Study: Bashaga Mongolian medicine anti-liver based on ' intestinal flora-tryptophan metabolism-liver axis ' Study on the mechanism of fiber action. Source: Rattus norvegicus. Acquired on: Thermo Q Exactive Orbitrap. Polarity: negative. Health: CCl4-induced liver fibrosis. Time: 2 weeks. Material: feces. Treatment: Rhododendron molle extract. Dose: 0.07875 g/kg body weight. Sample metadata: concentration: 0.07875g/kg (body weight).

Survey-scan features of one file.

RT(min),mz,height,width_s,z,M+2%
11.66,230.901,1.1e5,34,-,-
11.66,365.236,1.1e5,34,-,-
11.66,409.226,1.1e5,13,-,-
11.66,202.928,1.1e5,19,-,-
11.66,187.941,1.0e5,13,-,-
11.66,371.153,4.7e4,19,-,-
11.66,647.487,4.5e4,13,-,-
11.66,183.933,4.4e4,79,-,-
11.70,115.952,1.4e5,34,-,-
11.70,371.861,1.2e5,43,-,-
11.70,145.926,1.2e5,30,-,-
11.70,178.839,1.0e5,26,-,-
11.70,449.294,7.3e4,41,-,-
11.70,220.872,5.3e4,24,-,-
11.70,115.932,3.5e4,26,-,-
11.70,115.906,3.5e4,39,-,-
11.74,216.880,2.5e5,19,-,-
11.74,545.293,2.1e5,24,1,-
11.74,218.876,1.4e5,19,-,-
11.74,202.857,1.1e5,34,-,-
11.74,253.794,1.0e5,24,-,-
11.74,456.839,8.2e4,24,-,-
11.74,180.839,8.0e4,17,-,-
11.74,200.954,6.6e4,28,-,-
11.74,764.901,5.3e4,39,-,-
11.77,465.358,4.6e5,9,-,-
11.77,519.278,3.8e5,9,-,-
11.77,455.330,2.9e5,9,-,-
11.77,115.886,1.6e5,32,-,-
11.81,102.931,3.4e5,45,-,-
11.81,115.915,3.3e5,36,-,-
11.81,115.915,3.0e5,28,-,-
11.81,136.862,2.3e5,30,-,-
11.81,507.366,1.3e5,13,-,-
11.81,130.928,1.3e5,26,-,-
11.81,134.889,1.3e5,28,-,-
11.81,525.288,1.1e5,15,-,-
11.81,128.927,9.0e4,36,-,-
11.81,505.356,8.9e4,15,-,-
11.81,721.396,8.4e4,11,-,-
11.81,180.999,7.8e4,11,-,-
11.81,162.939,7.7e4,6,-,-
11.81,492.345,4.3e4,11,-,-
11.81,350.928,3.0e4,13,-,-
11.81,178.814,2.9e4,17,-,-
11.84,417.337,4.3e5,6,-,-
11.84,673.377,3.9e5,11,1,-
11.84,137.009,3.8e5,43,-,-
11.84,497.294,3.1e5,15,1,-
11.84,477.325,3.1e5,47,1,-
11.84,138.889,2.8e5,32,-,-
11.84,495.315,2.7e5,6,-,-
11.84,771.646,2.7e5,13,-,-
11.84,481.299,2.4e5,6,1,-
11.84,615.494,2.4e5,11,-,-
11.84,188.949,2.2e5,30,-,-
11.84,178.843,2.1e5,32,-,-
11.84,321.210,2.1e5,56,-,-
11.84,431.190,2.0e5,9,-,-
11.84,524.357,1.9e5,15,-,-
11.84,671.558,1.8e5,9,-,-
11.84,757.629,1.7e5,9,-,-
11.84,595.434,1.6e5,15,-,-
11.84,167.931,1.6e5,15,-,-
11.84,691.386,1.6e5,13,-,-
11.84,216.944,1.6e5,9,-,-
11.84,727.619,1.5e5,15,-,-
11.84,652.443,1.5e5,15,-,-
11.84,235.100,1.4e5,17,-,-
11.84,587.500,1.4e5,17,-,-
11.84,743.614,1.3e5,9,1,-
11.84,603.462,1.3e5,11,-,-
11.84,340.203,1.2e5,24,-,-
11.84,147.962,1.2e5,17,-,-
11.84,397.368,1.2e5,17,-,-
11.84,136.025,1.2e5,30,-,-
11.84,658.429,1.1e5,9,-,-
11.84,553.320,1.1e5,9,-,-
11.84,717.597,1.1e5,13,-,-
11.84,762.533,1.0e5,17,-,-
11.84,125.928,1.0e5,11,-,-
11.84,523.310,9.7e4,21,-,-
11.84,400.147,9.4e4,13,-,-
11.84,166.022,9.3e4,24,-,-
11.84,631.525,9.3e4,9,-,-
11.84,602.446,8.3e4,21,-,-
11.84,473.306,7.7e4,11,-,-
11.84,149.009,7.2e4,28,-,-
11.84,754.655,4.6e4,30,-,-
11.84,653.510,4.5e4,19,-,-
11.84,506.291,4.3e4,11,-,-
11.84,401.236,3.9e4,17,-,-
11.84,237.817,3.6e4,51,-,-
11.88,521.257,2.7e5,11,-,-
11.88,636.448,2.7e5,13,1,-
11.88,382.332,1.1e5,9,-,-
11.88,180.841,1.1e5,13,-,-
11.88,666.458,1.0e5,15,-,-
11.88,374.201,9.9e4,11,-,-
11.88,571.436,9.7e4,26,-,-
